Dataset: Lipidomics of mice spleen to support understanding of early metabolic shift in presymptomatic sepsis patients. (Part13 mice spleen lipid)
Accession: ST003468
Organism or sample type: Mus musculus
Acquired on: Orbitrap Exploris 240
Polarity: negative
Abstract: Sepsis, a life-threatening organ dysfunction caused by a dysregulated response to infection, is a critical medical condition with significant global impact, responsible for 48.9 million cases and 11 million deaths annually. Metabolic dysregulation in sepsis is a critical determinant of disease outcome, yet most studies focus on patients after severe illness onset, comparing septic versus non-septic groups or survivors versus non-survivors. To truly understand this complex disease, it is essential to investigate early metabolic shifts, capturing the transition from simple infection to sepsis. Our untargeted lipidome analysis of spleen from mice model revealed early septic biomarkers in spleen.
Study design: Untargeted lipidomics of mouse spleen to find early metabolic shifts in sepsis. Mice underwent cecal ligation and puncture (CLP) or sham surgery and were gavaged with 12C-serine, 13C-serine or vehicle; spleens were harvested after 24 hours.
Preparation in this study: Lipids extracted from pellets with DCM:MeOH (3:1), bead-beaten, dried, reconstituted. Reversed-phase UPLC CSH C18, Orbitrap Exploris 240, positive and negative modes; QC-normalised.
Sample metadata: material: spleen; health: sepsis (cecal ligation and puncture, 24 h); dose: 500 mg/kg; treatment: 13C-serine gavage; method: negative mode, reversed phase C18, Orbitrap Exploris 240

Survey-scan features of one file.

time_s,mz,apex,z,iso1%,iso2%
183,299.026,1.2e5,-,-,-
183,416.074,8.3e5,1,20,99
183,420.068,2.6e5,1,19,-
183,476.085,1.7e5,1,29,74
183,219.892,1.6e5,-,-,-
183,221.889,1.5e5,-,-,-
185,219.845,5.5e5,-,-,-
185,734.018,5.2e5,1,57,101
185,221.842,3.3e5,-,-,-
185,207.837,2.7e5,-,-,-
185,205.840,2.5e5,-,-,-
185,738.013,2.3e5,-,-,-
185,215.868,2.1e5,-,-,-
185,341.049,1.5e5,-,-,-
185,255.822,1.3e5,-,-,-
185,257.819,1.3e5,-,-,-
185,229.920,1.2e5,-,-,-
185,225.897,1.0e5,-,-,-
185,209.834,9.9e4,-,-,-
186,493.242,3.0e5,-,-,-
186,299.002,2.1e5,-,-,-
186,502.137,1.5e5,1,37,59
186,217.866,1.4e5,-,-,-
186,261.892,1.4e5,-,-,-
186,346.018,9.7e4,-,-,-
187,522.136,6.2e5,-,-,-
187,486.159,2.9e5,-,-,-
187,541.148,2.2e5,-,-,-
187,505.172,1.9e5,-,-,-
187,480.170,1.7e5,-,-,-
187,543.145,1.4e5,-,-,-
187,516.147,1.1e5,-,-,-
187,545.273,1.0e5,-,-,-
187,595.101,8.1e5,1,58,43
187,745.118,4.5e5,1,69,59
187,655.068,3.1e5,1,60,42
187,457.298,2.6e5,1,24,-
187,859.459,2.4e5,-,-,-
187,505.052,1.2e5,1,45,26
187,462.117,9.7e4,-,-,-
